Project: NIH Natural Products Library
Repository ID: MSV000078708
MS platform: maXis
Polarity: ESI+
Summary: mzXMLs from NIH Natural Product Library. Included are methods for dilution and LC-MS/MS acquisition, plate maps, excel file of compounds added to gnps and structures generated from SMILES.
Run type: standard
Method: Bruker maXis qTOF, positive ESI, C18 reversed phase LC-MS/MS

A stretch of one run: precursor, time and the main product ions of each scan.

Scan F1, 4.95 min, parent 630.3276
mass/charge RA
141.084 238
168.075 251
172.113 442
174.075 292
174.127 999
217.136 333
256.106 496
261.168 231
266.095 251
271.285 279
274.850 258
275.157 489
324.178 238
325.166 292
334.948 299
340.820 245
341.301 299
346.156 367
352.167 340
396.191 904
397.198 686
411.149 265
431.740 238
480.106 320
489.131 306
568.041 231
613.785 285
630.332 510

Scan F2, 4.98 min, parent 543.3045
mass/charge RA
114.890 566
170.099 488
174.128 544
175.138 389
234.135 533
240.120 422
245.111 466
248.127 377
261.176 555
268.115 411
288.870 444
297.275 555
322.149 488
323.229 366
346.161 455
348.906 377
358.153 455
383.190 444
395.487 588
410.154 411
414.216 699
415.227 355
431.950 500
435.491 522
448.904 377
450.022 400
498.236 433
543.297 999

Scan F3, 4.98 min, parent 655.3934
mass/charge RA
144.081 340
174.128 417
175.124 417
191.160 369
192.144 466
221.945 504
241.113 349
256.106 650
259.042 427
263.087 466
265.193 407
280.895 446
289.865 388
293.894 398
295.093 398
315.939 359
324.170 999
325.173 378
339.894 466
352.170 689
368.811 398
410.147 504
430.026 437
452.462 495
499.472 369
514.087 446
635.236 427
641.335 369

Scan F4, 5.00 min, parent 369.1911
mass/charge RA
144.082 364
151.075 650
152.073 241
155.040 246
156.087 231
168.091 246
173.144 276
184.100 236
185.049 241
185.111 428
186.107 251
197.136 231
209.102 236
211.088 404
212.112 359
213.101 226
236.155 207
240.113 999
241.078 320
254.127 344
255.126 207
256.071 251
256.107 871
257.108 221
287.110 241
296.003 207
296.167 221
297.180 241

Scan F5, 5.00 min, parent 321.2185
mass/charge RA
96.881 456
143.168 103
150.063 344
152.195 344
160.956 284
160.989 276
165.091 999
165.846 121
166.087 241
183.045 422
203.923 284
213.881 388
223.175 267
224.124 388
231.087 336
242.113 439
249.087 284
258.079 362
258.901 370
259.091 396
267.050 370
274.104 344
280.142 215
291.107 362
292.109 250

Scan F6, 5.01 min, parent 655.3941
mass/charge RA
138.972 160
157.091 173
174.130 212
177.119 234
191.153 246
202.062 186
211.093 195
240.102 342
241.104 234
250.179 199
256.107 182
257.117 221
268.112 182
269.119 212
296.176 216
324.173 999
325.171 281
326.180 234
342.869 151
343.924 216
352.172 173
362.827 255
383.206 156
410.153 160
431.145 221
542.858 169
561.839 156
655.395 493

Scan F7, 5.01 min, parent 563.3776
mass/charge RA
154.097 122
172.004 206
221.015 181
233.934 245
319.042 176
321.167 137
337.835 264
349.870 93
371.227 220
376.028 206
388.884 235
394.185 137
400.043 215
410.157 240
415.207 157
436.892 176
436.979 215
443.171 166
455.205 122
459.303 127
467.263 132
487.073 152
525.316 127
527.307 181
558.361 113
560.227 142
561.359 529
563.373 999

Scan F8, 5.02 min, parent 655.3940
mass/charge RA
154.104 294
166.089 308
167.088 253
174.128 985
191.155 335
192.160 335
211.087 315
225.141 253
240.117 301
251.124 376
254.133 322
256.110 622
296.177 294
324.171 459
324.855 301
325.180 274
340.107 322
341.198 287
352.171 315
358.183 253
430.910 329
436.089 240
469.744 246
481.271 274
503.242 240
552.369 294
598.600 280
655.397 999

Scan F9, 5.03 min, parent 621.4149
mass/charge RA
134.998 149
154.097 78
227.132 153
232.135 149
241.012 110
242.972 114
325.225 135
332.926 160
340.115 210
390.829 156
391.168 121
391.857 117
392.803 89
426.883 149
429.275 103
436.663 139
465.093 174
487.337 167
527.306 85
528.784 142
555.301 128
562.400 110
562.566 107
578.792 103
615.280 114
619.365 103
619.414 135
621.422 999

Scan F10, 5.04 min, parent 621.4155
mass/charge RA
179.135 91
186.962 111
206.955 75
208.961 93
224.989 82
261.109 77
266.881 93
273.147 74
285.144 95
316.863 67
338.846 86
380.073 74
387.249 100
410.154 81
411.029 84
423.264 72
426.760 68
450.323 79
450.990 95
463.245 74
518.007 97
537.161 98
586.788 72
606.750 70
619.370 86
619.405 84
619.747 90
621.419 999

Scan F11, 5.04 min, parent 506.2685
mass/charge RA
134.926 276
135.116 439
144.079 267
161.135 276
185.108 388
189.225 379
197.108 336
211.078 327
228.105 456
240.102 310
241.083 258
250.081 362
254.129 370
255.123 258
256.110 319
257.114 250
265.187 336
275.131 310
280.115 267
282.131 353
287.839 353
296.175 319
302.154 301
322.871 241
324.169 999
392.133 250
420.251 293
458.238 353

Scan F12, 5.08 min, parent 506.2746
mass/charge RA
94.979 322
178.092 193
179.114 330
183.083 226
191.843 411
195.071 226
195.096 330
240.113 274
240.148 274
241.090 234
253.258 298
256.111 999
257.120 258
262.014 403
264.196 274
275.128 274
286.137 306
296.178 274
312.872 346
317.214 290
324.124 169
324.178 637
325.178 379
330.042 242
371.960 370
394.849 250
441.171 330
443.259 226

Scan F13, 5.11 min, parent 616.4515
mass/charge RA
117.091 326
129.988 370
131.072 460
157.143 427
218.096 449
220.143 359
232.235 348
266.855 348
283.027 348
307.924 415
335.115 370
355.075 415
362.930 370
372.885 393
381.121 943
383.078 494
405.190 393
410.976 427
418.303 427
427.993 550
432.220 853
439.370 584
459.700 359
516.101 370
518.537 494
525.316 494
593.066 370
614.237 999

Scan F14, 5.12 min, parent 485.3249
mass/charge RA
121.100 434
133.101 478
135.111 413
145.053 478
157.097 521
170.104 554
175.069 456
175.153 956
176.151 771
184.124 413
185.138 803
188.123 662
189.168 619
213.154 467
215.146 500
215.178 456
227.140 510
231.138 510
234.159 413
245.155 500
251.180 999
267.169 478
290.204 423
330.233 500
346.657 423
363.290 478
422.347 489
440.230 510

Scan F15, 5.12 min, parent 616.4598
mass/charge RA
117.084 634
187.030 476
196.042 682
197.956 523
241.955 571
272.105 555
339.916 507
354.157 602
370.786 729
373.216 523
375.110 444
377.187 682
381.117 999
385.782 872
412.126 602
446.815 428
487.192 396
489.853 555
497.126 555
526.983 650
534.902 650
537.368 602
546.849 650
556.080 571
570.976 444
588.679 571
608.226 729
614.255 539

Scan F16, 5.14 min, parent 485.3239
mass/charge RA
109.100 405
111.080 431
119.081 405
121.107 448
133.103 740
135.086 456
135.115 577
137.134 517
140.002 431
159.121 448
170.111 413
171.124 749
173.137 456
175.152 810
177.167 431
185.132 723
187.160 999
189.134 482
203.146 405
209.137 405
237.164 637
254.126 456
277.150 646
291.175 448
293.973 422
325.103 431
368.988 422
377.694 465

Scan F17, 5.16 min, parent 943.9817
mass/charge RA
122.114 129
125.909 112
258.914 115
267.054 120
329.131 106
360.871 126
392.788 120
444.132 115
444.371 97
464.248 103
536.073 160
536.889 143
537.396 999
538.015 92
538.405 547
539.402 152
541.182 115
552.122 135
572.690 152
608.821 92
630.226 115
681.086 109
688.038 97
707.384 103
780.661 94
818.966 155
856.062 117
902.044 117

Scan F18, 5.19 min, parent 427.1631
mass/charge RA
131.077 442
143.074 360
144.078 884
145.043 377
168.008 344
177.090 385
183.053 319
184.043 369
188.077 336
191.069 336
215.052 336
217.083 344
218.893 442
218.999 352
222.068 811
231.073 999
234.098 352
238.049 328
238.765 467
242.073 319
244.074 352
261.061 311
271.077 590
289.093 377
290.106 319
312.119 352
356.107 328
427.158 811

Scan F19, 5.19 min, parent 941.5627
mass/charge RA
136.001 65
143.075 87
156.946 76
241.934 71
316.084 73
355.900 81
369.217 76
384.188 82
389.269 71
427.160 100
454.186 66
462.024 63
469.097 68
496.124 65
502.149 60
503.327 61
535.137 87
537.396 999
537.485 66
538.401 460
539.396 202
540.278 61
541.167 61
542.399 60
557.784 65
574.300 68
581.126 77
669.217 71

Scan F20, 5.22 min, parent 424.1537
mass/charge RA
129.064 170
136.043 173
143.072 589
144.082 685
145.046 302
147.046 182
170.104 214
191.073 554
204.076 176
209.116 146
215.048 240
217.083 246
219.069 170
221.089 152
221.125 182
222.066 366
225.984 164
231.072 999
232.071 155
233.082 152
234.095 149
235.072 164
242.047 240
244.079 164
247.028 146
264.069 161
271.077 252
335.181 161

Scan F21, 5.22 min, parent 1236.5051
mass/charge RA
240.218 20
285.914 22
329.124 37
344.112 30
424.161 33
426.290 24
427.165 999
427.237 26
428.018 21
428.168 347
428.953 29
429.165 52
430.167 25
430.205 25
574.242 23
626.249 115
626.747 55
627.247 29

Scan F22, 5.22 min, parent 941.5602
mass/charge RA
134.887 86
144.079 79
156.946 69
192.069 90
291.776 79
328.095 84
331.163 71
362.994 77
427.159 131
443.757 64
461.139 96
489.131 81
517.096 76
526.945 90
529.567 67
537.296 100
537.394 999
537.481 65
538.143 109
538.403 747
539.400 236
540.397 105
543.141 67
556.164 93
618.255 65
626.722 65
627.280 81
652.060 79

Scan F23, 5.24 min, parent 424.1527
mass/charge RA
96.043 290
109.993 730
112.006 263
116.068 247
121.019 236
130.022 231
131.075 231
143.078 392
144.083 236
145.046 274
170.088 252
171.110 269
187.121 279
191.072 521
210.075 311
215.047 236
216.034 252
217.087 376
224.037 274
231.073 999
237.089 236
244.080 553
254.088 242
271.069 236
272.076 236
319.073 236
319.195 242
355.075 252

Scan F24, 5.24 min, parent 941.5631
mass/charge RA
162.178 59
218.034 96
235.040 85
244.958 61
270.103 70
270.751 56
304.004 75
317.195 76
355.221 55
388.087 64
402.135 56
405.182 64
427.162 122
428.170 67
473.166 52
481.655 58
496.718 62
515.839 58
537.086 78
537.396 999
538.396 254
539.391 158
540.396 82
541.102 93
543.126 72
566.192 70
569.687 52
661.685 52

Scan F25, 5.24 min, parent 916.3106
mass/charge RA
107.964 516
247.933 147
286.069 285
298.023 226
305.912 184
330.967 166
332.835 189
337.243 216
343.123 184
354.880 161
354.943 166
403.949 152
427.167 999
428.150 184
444.130 157
449.139 226
450.132 152
451.937 203
453.932 193
473.950 157
510.321 152
524.814 161
557.112 152
610.864 157
677.998 318
790.001 230
813.262 161
835.668 157

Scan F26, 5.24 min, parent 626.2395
mass/charge RA
128.984 430
144.083 523
145.084 401
170.091 318
181.122 467
191.075 476
225.141 345
231.076 999
233.006 579
244.065 439
258.082 383
261.141 336
295.144 336
317.103 495
324.181 373
345.110 541
357.204 336
362.850 383
365.105 373
403.157 383
427.164 355
443.154 411
444.139 439
449.735 327
485.155 373
534.341 327
573.160 345
622.426 373

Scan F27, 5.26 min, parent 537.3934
mass/charge RA
120.986 423
132.982 346
133.104 432
142.067 384
171.029 547
182.884 432
211.084 442
223.957 269
266.224 259
268.036 298
274.128 432
287.872 394
293.870 279
301.901 375
327.202 250
330.128 317
341.007 384
348.869 375
353.187 269
355.037 451
372.947 298
379.994 336
401.222 279
438.991 240
443.791 317
481.161 250
513.090 250
537.388 999

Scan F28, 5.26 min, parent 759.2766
mass/charge RA
128.951 104
146.998 117
185.111 98
219.075 126
290.251 107
291.766 173
320.169 123
352.260 135
352.286 113
353.168 145
354.123 259
355.109 999
356.109 337
357.118 88
376.920 120
399.155 91
408.092 88
428.895 107
440.710 107
444.768 98
511.941 126
518.818 95
532.580 101
558.094 91
565.155 126
594.788 126
683.107 107
693.451 91

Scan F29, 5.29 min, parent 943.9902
mass/charge RA
141.106 386
176.931 396
301.203 320
383.268 311
392.180 311
414.147 594
427.162 320
515.758 415
516.106 424
522.128 434
531.543 519
536.639 339
537.294 462
537.393 999
538.390 914
539.387 650
540.367 330
540.413 452
597.179 349
669.902 424
713.228 349
753.835 386
755.021 462
772.313 320
776.001 368
799.304 368
801.286 396
891.327 669

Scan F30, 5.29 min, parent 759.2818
mass/charge RA
144.081 130
178.082 114
186.114 95
200.056 98
202.040 106
318.803 119
324.167 82
325.182 219
342.748 148
345.177 79
348.089 87
354.112 106
355.107 206
356.111 227
371.039 92
389.206 90
392.160 999
393.163 106
394.167 103
399.868 90
400.409 114
414.157 106
434.213 130
477.119 116
634.038 114
637.008 111
666.969 114
744.390 82

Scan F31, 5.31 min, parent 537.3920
mass/charge RA
136.036 256
151.014 261
158.133 192
169.000 168
178.122 186
199.030 256
211.086 354
251.052 232
263.029 494
294.055 250
301.885 226
326.127 168
336.067 226
341.103 163
347.970 203
401.194 226
402.223 232
408.137 250
426.135 244
430.105 215
437.288 174
439.129 192
447.961 221
451.946 226
467.952 174
481.167 401
534.770 215
537.396 999

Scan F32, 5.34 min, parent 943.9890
mass/charge RA
107.968 340
180.932 257
329.716 242
369.197 227
393.154 272
393.316 272
414.133 272
453.839 272
466.850 348
514.042 379
515.807 235
537.397 999
538.403 507
538.448 295
539.381 288
539.414 265
552.869 242
554.827 295
601.808 303
664.730 265
665.346 204
751.083 257
768.684 348
782.056 280
798.538 333
807.065 235
926.831 212
943.999 227

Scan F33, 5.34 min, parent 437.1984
mass/charge RA
163.149 109
194.913 695
260.826 934
270.987 348
303.127 847
319.187 782
337.100 934
354.172 999
411.169 739

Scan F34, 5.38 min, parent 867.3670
mass/charge RA
147.105 25
217.905 22
240.089 25
263.049 21
310.136 24
342.023 32
348.201 22
384.259 27
396.112 22
399.319 21
435.151 27
437.194 34
438.216 28
450.483 23
452.335 25
453.047 28
453.085 22
453.170 999
454.102 27
454.171 248
454.236 29
454.443 25
455.175 208
456.176 61
458.466 21
493.787 24
534.254 21
537.410 27

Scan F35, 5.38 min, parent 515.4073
mass/charge RA
115.024 379
115.045 452
143.013 421
148.994 484
161.095 379
162.028 631
164.115 305
172.959 305
178.981 379
181.905 347
185.976 368
195.093 547
251.064 326
258.031 400
286.042 358
287.141 358
290.069 473
308.040 284
317.111 305
319.010 337
336.823 515
339.070 484
355.214 442
359.900 294
401.214 358
422.781 284
437.195 999
481.167 305

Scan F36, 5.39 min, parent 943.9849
mass/charge RA
226.958 401
247.943 212
378.917 220
383.070 265
437.195 999
453.161 257
478.786 356
488.837 288
515.826 174
537.392 250
543.824 212
553.390 318
561.759 257
565.128 303
567.861 182
579.507 288
582.087 220
615.316 220
633.703 182
639.790 280
672.687 257
699.634 204
719.696 204
752.072 197
831.102 220
845.763 166
867.876 189
943.982 212

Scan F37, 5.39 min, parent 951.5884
mass/charge RA
135.086 47
250.242 30
268.976 53
270.974 54
274.927 31
303.131 32
351.223 46
351.839 38
390.326 36
418.658 31
435.865 32
436.393 40
437.071 35
437.196 999
438.198 259
438.262 32
439.209 163
453.157 36
535.345 44
537.405 33
579.267 33
621.026 41
648.716 41
675.126 52
697.688 34
727.078 41
736.030 57
869.426 31

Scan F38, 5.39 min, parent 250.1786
mass/charge RA
107.056 174
107.085 489
116.006 456
135.086 999
138.963 423
157.101 445
223.121 467

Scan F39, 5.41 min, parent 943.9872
mass/charge RA
123.938 339
135.005 358
136.992 481
175.035 349
264.924 207
265.978 198
328.944 189
336.155 339
366.164 528
422.879 320
432.879 207
437.193 999
438.195 339
482.906 264
496.116 320
520.906 330
579.148 273
662.250 254
715.650 273
717.440 198
742.963 226
753.705 462
784.976 330
792.825 292
799.440 292
837.374 264
886.788 189
943.986 537

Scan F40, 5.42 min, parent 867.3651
mass/charge RA
107.964 84
117.095 125
156.951 93
175.048 86
202.216 77
218.917 93
226.952 93
295.138 81
356.908 77
399.005 117
427.159 69
437.196 144
453.172 999
453.250 113
454.168 242
455.168 120
518.701 113
562.817 69
578.022 120
588.848 96
598.757 74
599.809 77
641.125 72
650.359 141
657.725 89
714.681 86
726.026 74
798.821 137

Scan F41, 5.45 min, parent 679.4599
mass/charge RA
134.998 408
207.136 311
220.936 451
240.117 483
255.124 322
257.878 269
281.143 526
354.083 365
374.884 387
397.202 322
408.306 462
413.231 215
414.835 301
421.240 580
427.155 473
437.205 322
492.740 301
512.064 226
538.408 344
572.648 226
577.148 451
591.116 269
609.662 387
665.789 301
671.218 236
675.954 269
677.449 569
679.460 999

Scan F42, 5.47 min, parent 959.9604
mass/charge RA
107.968 999
109.848 354
133.982 365
134.996 398
187.944 430
240.089 354
292.896 473
310.774 408
329.843 419
356.904 398
372.852 548
402.100 387
408.901 398
438.200 365
442.204 430
443.218 806
478.420 419
492.854 398
507.834 398
536.778 387
537.392 827
538.389 655
553.774 365
626.434 398
771.424 376
821.811 430
888.799 398
907.263 376

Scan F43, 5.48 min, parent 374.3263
mass/charge RA
100.005 376
108.067 344
120.078 376
135.084 247
157.024 226
175.035 559
214.129 462
220.906 483
220.936 269
255.235 999
256.235 655
280.075 387
337.225 301

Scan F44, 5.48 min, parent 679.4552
mass/charge RA
200.933 291
223.910 274
280.112 125
280.959 202
318.942 220
320.149 101
340.097 190
354.191 309
362.927 256
393.309 178
417.083 303
427.187 226
437.183 190
442.221 89
443.012 119
449.061 238
459.219 268
524.022 220
537.406 220
565.147 214
571.647 119
591.106 178
611.127 184
649.264 244
671.047 131
677.462 708
677.885 161
679.459 999

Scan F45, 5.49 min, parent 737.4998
mass/charge RA
253.134 107
254.152 118
278.197 91
298.113 77
315.189 91
350.820 126
367.155 74
400.868 96
405.956 77
422.286 88
424.858 85
443.222 91
443.871 107
454.187 143
469.827 82
480.953 129
481.145 80
494.827 91
498.775 82
504.834 80
525.960 102
540.383 104
586.938 107
679.062 96
681.471 102
716.571 96
735.523 74
737.503 999

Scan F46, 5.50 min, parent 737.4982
mass/charge RA
129.986 54
135.007 52
216.983 76
293.935 73
337.101 61
339.260 52
348.854 66
352.033 61
378.886 57
424.175 59
437.217 56
484.919 51
498.561 54
528.643 61
544.608 76
558.133 79
565.112 59
582.125 59
598.070 56
627.121 51
649.010 56
668.348 54
695.544 67
712.006 78
721.528 105
727.528 66
735.916 57
737.506 999

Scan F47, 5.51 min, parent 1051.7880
mass/charge RA
128.059 184
214.015 239
243.938 189
261.019 129
270.800 166
323.179 198
326.382 120
424.171 198
426.932 212
438.128 129
473.119 180
477.445 124
497.324 124
537.394 999
538.408 336
539.410 134
553.511 115
597.821 115
611.731 184
721.063 129
762.137 138
782.908 134
791.065 189
873.732 152
877.613 147
894.973 138
895.021 198
903.639 180

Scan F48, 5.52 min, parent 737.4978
mass/charge RA
209.076 38
215.125 33
224.923 54
263.950 39
297.213 41
360.881 50
380.367 33
385.156 43
420.888 33
424.163 50
425.160 45
428.780 36
447.290 38
448.006 44
513.487 32
555.451 34
558.174 49
594.759 36
601.779 62
605.074 40
605.402 38
618.003 41
632.740 34
636.440 33
661.639 32
686.273 39
729.052 42
737.505 999

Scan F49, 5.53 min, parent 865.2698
mass/charge RA
153.805 127
243.295 127
298.254 154
310.233 134
334.941 134
343.142 204
379.890 150
408.052 140
421.002 147
425.161 137
425.851 137
457.088 137
462.080 134
464.103 999
465.113 187
466.106 461
467.043 134
467.102 204
475.117 120
478.067 120
482.111 207
482.197 150
483.106 134
484.120 284
521.100 144
633.071 164
672.666 127
720.694 160

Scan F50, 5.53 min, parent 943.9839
mass/charge RA
129.990 172
158.965 135
230.023 160
260.938 160
276.062 192
291.113 156
355.900 160
402.171 147
424.169 999
424.849 197
425.170 459
425.247 188
425.350 143
426.161 229
427.166 131
437.345 160
438.199 143
456.080 172
456.552 156
501.953 156
537.386 164
538.125 213
543.354 139
543.415 176
572.346 168
590.181 205
713.786 139
741.048 168

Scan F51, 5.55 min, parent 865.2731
mass/charge RA
106.145 158
177.090 165
180.865 178
185.105 125
333.060 135
353.816 135
362.047 119
362.085 119
365.920 135
396.052 129
398.047 125
410.262 132
416.071 125
427.166 125
436.979 132
447.817 122
464.102 999
465.105 244
466.099 396
467.107 231
482.108 122
485.112 132
492.107 132
505.146 171
538.841 122
647.818 129
661.798 132
700.881 155
